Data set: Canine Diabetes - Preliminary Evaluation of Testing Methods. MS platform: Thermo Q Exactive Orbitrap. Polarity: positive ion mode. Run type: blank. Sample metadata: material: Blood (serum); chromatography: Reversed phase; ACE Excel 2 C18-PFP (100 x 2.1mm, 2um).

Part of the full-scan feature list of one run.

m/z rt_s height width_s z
89.0081 850 7.4e5 3 -
94.0450 851 3.6e5 6 -
228.5925 851 1.9e5 2 -
308.2210 851 9.9e4 1 -
111.0378 851 7.0e5 4 -
322.2941 851 5.2e5 2 1
203.1060 851 5.1e5 2 1
305.2676 851 3.0e5 2 1
299.1608 851 2.4e5 2 1
318.0625 851 2.3e5 2 -
219.6063 851 2.2e5 2 2
161.0956 851 2.1e5 2 -
255.2309 851 1.6e5 3 -
320.0578 851 9.6e4 2 -
327.2495 852 5.5e5 3 1
322.2366 852 3.5e5 2 1
208.0794 852 1.5e5 3 2
228.2680 852 2.5e5 4 1
90.0085 852 1.2e5 22 -
77.9985 852 1.1e5 15 -
89.0081 853 6.8e5 1 -
156.9902 853 4.7e5 288 -
91.0083 853 3.8e5 2 -
113.5180 853 5.0e5 260 -
213.1842 853 2.4e5 4 -
92.5031 854 3.1e5 5 -
84.0575 854 9.2e4 6 -
70.9909 854 1.7e5 1 -
91.0274 854 1.1e5 2 -
91.0082 854 3.4e5 1 -
74.0600 855 3.3e5 55 -
88.5088 855 1.1e5 7 -
283.2623 855 2.6e5 3 1
93.5030 856 9.5e4 5 -
100.0138 856 1.8e5 107 -
89.0080 856 7.0e5 1 -
365.1337 856 1.1e5 2 1
283.2236 857 4.3e5 2 1
138.5410 857 9.8e4 18 -
181.9878 857 5.1e5 234 -
94.0450 857 3.4e5 8 -
261.2416 857 2.9e5 2 1
274.2157 857 1.1e5 2 -
251.1998 857 4.8e5 2 1
111.0530 857 2.2e5 3 -
70.9910 857 2.0e5 3 -
139.0749 857 1.6e5 3 -
91.0083 858 3.8e5 2 -
92.0061 858 1.3e5 1 -
111.1422 858 1.0e5 3 -
111.0379 858 5.8e5 2 -
219.1736 858 7.2e5 2 1
502.3727 858 1.1e5 5 -
89.0081 858 7.2e5 2 -
295.2258 859 1.0e5 3 -
269.2467 860 3.1e5 2 1
291.2285 860 2.3e5 2 1
283.2623 860 1.6e5 3 1
92.0062 860 1.0e5 2 -
99.0137 861 1.7e5 11 -
89.0081 861 6.8e5 3 -
92.5031 861 3.0e5 7 -
92.0063 861 1.1e5 3 -
82.0221 861 9.3e4 5 -
93.5030 861 1.0e5 5 -
458.3466 862 1.9e5 4 1
77.9985 862 1.0e5 26 -
463.3019 862 1.0e5 4 1
112.0483 862 1.3e5 95 -
89.0081 862 6.1e5 1 -
92.5031 863 3.4e5 4 -
70.9910 863 1.9e5 8 -
110.9895 863 3.2e5 28 -
111.1426 863 9.3e4 1 -
310.3094 864 1.8e5 2 1
89.0081 864 7.1e5 2 -
328.3197 865 1.8e5 2 1
92.0063 865 1.2e5 2 -
111.9870 865 1.3e5 93 -
658.5090 865 9.7e4 5 1
93.5030 865 1.0e5 4 -
419.2755 865 2.3e5 5 1
414.3201 866 3.2e5 3 1
91.0083 866 3.7e5 4 -
92.0061 866 1.0e5 1 -
283.2623 867 6.0e5 2 1
70.9909 867 1.9e5 1 -
88.5088 867 1.0e5 5 -
99.0137 867 1.5e5 26 -
241.2154 867 1.2e5 10 -
91.0083 868 3.9e5 3 -
90.0084 868 1.0e5 9 -
227.1999 868 2.2e5 5 1
614.4823 869 1.1e5 6 -
93.5030 869 1.1e5 14 -
92.0062 869 1.1e5 4 -
89.0081 869 7.2e5 4 -
87.0553 869 9.6e4 20 -
85.0760 869 3.5e5 2 -
91.0083 869 3.8e5 4 -
227.1271 869 1.3e5 4 -
111.1425 869 9.9e4 1 -
84.0575 869 9.9e4 17 -
375.2494 870 3.2e5 4 1
370.2941 870 2.8e5 3 1
70.9909 870 1.9e5 4 -
89.0080 870 6.5e5 3 -
112.0503 870 1.2e5 8 -
310.3093 871 1.5e5 3 1
328.3199 871 1.5e5 2 -
487.3595 871 1.2e5 6 -
341.2651 872 1.1e5 2 -
262.1429 872 3.5e5 2 1
70.9909 872 1.6e5 2 -
570.4566 872 1.8e5 6 1
111.0528 873 2.4e5 2 -
89.0081 873 6.1e5 2 -
92.5031 874 3.5e5 18 -
70.9909 874 2.0e5 1 -
221.1530 874 1.6e5 2 -
92.0061 874 1.2e5 1 -
91.0083 875 3.6e5 2 -
111.0506 875 3.1e5 33 -
89.0081 875 6.5e5 1 -
283.2623 875 4.8e5 2 1
110.9885 875 3.4e5 22 -
468.3888 875 1.3e5 3 -
339.1569 876 1.1e5 2 -
163.0749 876 7.3e5 6 1
89.0081 876 6.6e5 1 -
343.1530 876 4.0e5 2 1
360.1794 876 2.6e5 2 1
92.0061 876 1.3e5 2 -
84.0575 876 1.1e5 12 -
91.0083 877 3.5e5 2 -
526.4303 877 2.9e5 4 1
403.2469 877 1.9e5 7 1
112.0501 877 1.2e5 16 -
81.5204 878 6.8e5 1 -
110.9898 878 3.1e5 17 -
443.2395 878 1.9e5 7 -
70.9909 878 1.7e5 1 -
424.3622 879 2.3e5 3 1
81.5204 879 7.0e5 2 -
429.3174 879 1.5e5 2 1
89.0081 879 6.7e5 2 -
70.9909 879 1.9e5 1 -
92.0062 879 1.1e5 6 -
111.0532 880 2.3e5 3 -
91.0084 880 3.6e5 5 -
299.2573 881 1.4e5 6 -
81.5204 881 6.7e5 3 -
482.4042 881 5.2e5 6 1
70.9910 881 2.3e5 5 -
487.3596 881 1.4e5 6 1
114.5177 881 1.1e5 4 -
89.0081 881 5.8e5 2 -
212.0524 882 9.6e4 3 -
297.2396 882 2.9e5 3 1
313.1424 883 5.5e5 2 1
220.5959 883 9.7e4 2 2
89.0081 883 5.9e5 1 -
335.1245 883 1.3e5 2 -
229.5822 883 6.2e5 2 2
209.0689 883 5.1e5 2 2
301.1401 883 4.6e5 2 1
230.5796 883 2.9e5 2 -
275.2573 883 2.3e5 2 1
210.0664 883 2.2e5 3 2
208.0687 883 1.5e5 2 2
190.0494 883 1.3e5 3 -
342.2771 883 1.2e5 17 -
92.0063 883 1.4e5 4 -
90.9767 884 1.5e5 207 -
283.2623 884 1.1e5 4 -
380.3360 884 4.5e5 2 1
228.2316 884 2.9e5 4 -
385.2914 884 2.6e5 2 1
81.5204 884 6.4e5 6 -
363.3093 884 1.5e5 3 1
89.0081 885 5.6e5 2 -
92.5031 885 3.1e5 5 -
332.3424 885 1.1e5 3 -
443.3332 885 4.1e5 6 -
356.2841 885 1.5e5 7 -
98.5149 885 9.6e4 1 -
89.0081 886 5.6e5 3 -
421.3511 886 1.6e5 6 -
90.5262 886 5.7e5 1 -
256.2991 886 3.7e5 9 1
444.3366 887 1.0e5 6 -
90.5261 887 5.9e5 2 -
92.0062 887 1.2e5 2 -
351.2825 887 9.9e4 14 -
91.0084 888 3.7e5 8 -
84.0575 888 1.1e5 4 -
111.9849 888 1.1e5 13 -
319.2831 888 3.0e5 3 1
336.3096 889 6.0e5 3 1
341.2652 889 4.4e5 3 -
